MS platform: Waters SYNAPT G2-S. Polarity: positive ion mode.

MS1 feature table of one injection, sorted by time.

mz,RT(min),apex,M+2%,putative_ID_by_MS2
131.086,6.09,3.3e3,-,
385.147,6.09,2.8e3,-,
300.217,6.17,1.4e5,-,
565.261,6.17,4.0e4,-,C27H42NaO11+
331.228,6.17,1.8e4,-,
464.191,6.17,1.2e4,-,
145.065,6.17,6.9e3,-,
507.257,6.17,4.6e3,-,
525.269,6.17,3.7e3,-,
315.133,6.17,3.6e3,-,
263.127,6.17,3.6e3,-,
489.248,6.17,3.2e3,-,
449.178,6.17,2.5e3,-,
139.113,6.17,2.4e3,-,
457.204,6.23,8.4e4,-,
179.107,6.23,8.8e3,-,
133.102,6.23,7.8e3,-,
151.113,6.23,7.6e3,-,
223.170,6.23,7.4e3,-,
161.097,6.23,4.8e3,-,
205.159,6.23,4.2e3,-,
351.140,6.23,4.0e3,-,
291.121,6.23,3.4e3,-,
467.191,6.23,3.4e3,-,
399.200,6.23,3.1e3,-,
450.177,6.23,2.8e3,-,
311.146,6.23,2.3e3,-,
237.110,6.28,2.2e4,-,
411.162,6.28,2.2e4,-,
563.246,6.28,1.3e4,-,
297.167,6.28,9.8e3,-,
347.222,6.28,7.3e3,-,
217.033,6.28,6.7e3,-,
281.135,6.28,6.5e3,-,
121.102,6.28,6.1e3,-,
490.264,6.28,6.0e3,-,
235.132,6.28,5.8e3,-,
329.211,6.28,4.8e3,-,
281.173,6.28,4.4e3,-,
149.097,6.28,4.2e3,-,
409.146,6.28,3.3e3,-,
477.174,6.28,3.2e3,-,
105.070,6.28,2.6e3,-,
372.274,6.28,2.3e3,-,
189.090,6.28,2.3e3,-,
274.144,6.36,1.6e4,-,C16H20NO3+
505.241,6.36,1.2e4,-,
296.126,6.36,9.8e3,-,
271.206,6.36,9.3e3,-,
253.196,6.36,7.5e3,-,
289.219,6.36,6.3e3,-,
233.117,6.36,5.9e3,-,
123.118,6.36,3.9e3,-,
383.167,6.36,3.4e3,-,
137.061,6.36,3.3e3,-,
373.274,6.36,2.6e3,-,
147.045,6.36,2.2e3,-,
367.136,6.42,3.0e4,-,
199.022,6.42,9.8e3,-,
201.055,6.42,9.2e3,-,
267.123,6.42,6.5e3,-,
389.120,6.42,4.1e3,-,
354.228,6.42,4.0e3,-,
353.158,6.42,3.6e3,-,
327.144,6.42,3.3e3,-,
289.106,6.42,2.5e3,-,
287.201,6.50,6.1e4,-,
356.243,6.50,4.9e4,-,
413.178,6.50,2.1e4,-,
265.142,6.50,1.0e4,-,
549.267,6.50,9.3e3,-,
435.199,6.50,7.7e3,-,
269.191,6.50,5.8e3,-,
293.137,6.50,5.2e3,-,
453.210,6.50,3.6e3,-,
191.106,6.50,3.6e3,-,
249.111,6.50,3.3e3,-,
201.164,6.50,2.9e3,-,
229.159,6.50,2.8e3,-,
145.102,6.50,2.5e3,-,
365.121,6.56,1.3e4,-,
529.262,6.56,9.7e3,-,
317.211,6.56,9.7e3,-,
533.235,6.56,9.2e3,-,
135.118,6.56,7.2e3,-,
535.250,6.56,4.4e3,-,
177.092,6.56,4.4e3,-,
451.194,6.64,2.4e4,-,
448.306,6.64,1.4e4,-,
355.263,6.64,1.1e4,-,
439.194,6.64,5.9e3,-,
344.244,6.64,5.3e3,-,
465.174,6.64,4.4e3,-,
163.076,6.64,3.6e3,-,
411.199,6.64,2.9e3,-,
189.164,6.64,2.4e3,-,
235.170,6.64,2.4e3,-,
314.233,6.70,7.9e5,-,
430.295,6.70,3.5e4,-,C26H40NO4+
255.160,6.70,2.6e4,-,
295.152,6.70,2.3e4,-,
277.142,6.70,1.1e4,-,
204.087,6.70,8.5e3,-,
326.234,6.70,3.3e3,-,
151.076,6.70,2.5e3,-,
338.233,6.76,4.2e4,-,
149.097,6.76,6.3e3,-,
121.102,6.76,5.5e3,-,
193.122,6.76,2.3e3,-,
358.259,6.84,3.2e4,-,
357.279,6.84,2.1e4,-,
519.220,6.84,1.3e4,-,
453.173,6.84,1.1e4,-,
237.149,6.84,8.4e3,-,
412.284,6.84,7.0e3,-,
219.175,6.84,6.2e3,-,
165.091,6.84,5.0e3,-,
435.199,6.84,5.0e3,-,
257.157,6.84,4.4e3,-,
229.126,6.84,3.9e3,-,
470.288,6.84,3.5e3,-,
319.191,6.84,3.5e3,-,
257.227,6.90,2.6e4,-,
316.248,6.90,2.2e4,-,
441.209,6.90,1.5e4,-,
432.311,6.90,4.8e3,-,
161.133,6.90,2.7e3,-,
323.184,6.90,2.6e3,-,
217.122,6.90,2.4e3,-,
328.249,6.98,1.6e5,-,
209.118,6.98,1.2e5,-,
415.194,6.98,9.1e4,-,
369.152,6.98,2.4e4,-,
291.121,6.98,2.0e4,-,
251.128,6.98,1.0e4,-,
239.162,6.98,7.6e3,-,
261.110,6.98,6.2e3,-,
437.177,6.98,5.6e3,-,
485.236,6.98,3.8e3,-,
511.250,6.98,3.5e3,-,
414.300,7.04,4.2e4,-,
489.246,7.04,2.7e4,-,
437.215,7.04,2.2e4,-,
255.211,7.04,1.9e4,-,
340.249,7.04,1.4e4,-,
479.225,7.04,9.9e3,-,
393.152,7.04,8.7e3,-,
203.180,7.04,2.9e3,-,
325.162,7.12,2.8e3,-,
448.306,7.23,2.9e5,-,C26H42NO5+
355.264,7.23,1.8e4,-,
342.264,7.23,1.2e4,-,
250.178,7.23,2.7e3,-,
517.221,7.23,2.2e3,-,
513.267,7.31,1.0e4,-,
591.312,7.37,3.5e3,-,
416.316,7.51,3.2e4,-,C26H42NO3+
405.224,7.51,2.8e3,-,
268.264,7.58,6.4e3,-,
449.251,7.58,4.3e3,-,
228.269,7.58,3.6e3,-,
209.118,7.64,1.3e5,-,
316.321,7.83,4.1e4,-,
239.162,7.91,2.6e3,-,
337.105,8.05,1.9e4,-,
307.188,8.10,5.6e3,-,
359.241,8.16,5.1e4,-,
332.332,8.16,6.9e3,-,
375.214,8.16,2.8e3,-,
360.363,8.57,2.6e3,-,
365.136,8.62,2.6e4,-,
139.989,8.62,3.5e3,-,
335.220,8.62,3.3e3,-,
430.390,8.62,2.6e3,-,
381.110,8.62,2.5e3,-,
335.126,8.70,1.4e5,-,
351.099,8.70,4.1e4,-,
610.356,8.70,1.8e4,-,
595.345,8.70,1.5e4,-,
313.235,8.70,8.1e3,-,
581.006,8.70,7.3e3,-,
654.381,8.70,3.9e3,-,
269.209,8.70,3.2e3,-,
149.024,8.70,3.1e3,-,
771.459,8.76,1.7e4,-,
537.311,8.76,1.3e4,-,
749.446,8.76,1.1e4,-,
527.294,8.76,9.7e3,-,
535.327,8.76,8.4e3,-,
564.344,8.76,7.1e3,-,
727.432,8.76,5.1e3,-,
639.379,8.84,2.2e4,-,
661.394,8.84,2.2e4,-,
301.141,8.84,2.0e4,-,
617.369,8.84,1.3e4,-,
683.908,8.84,9.4e3,-,
705.921,8.84,5.9e3,-,
713.407,8.84,3.4e3,-,
573.342,8.90,6.0e3,-,
485.289,8.90,2.2e3,-,
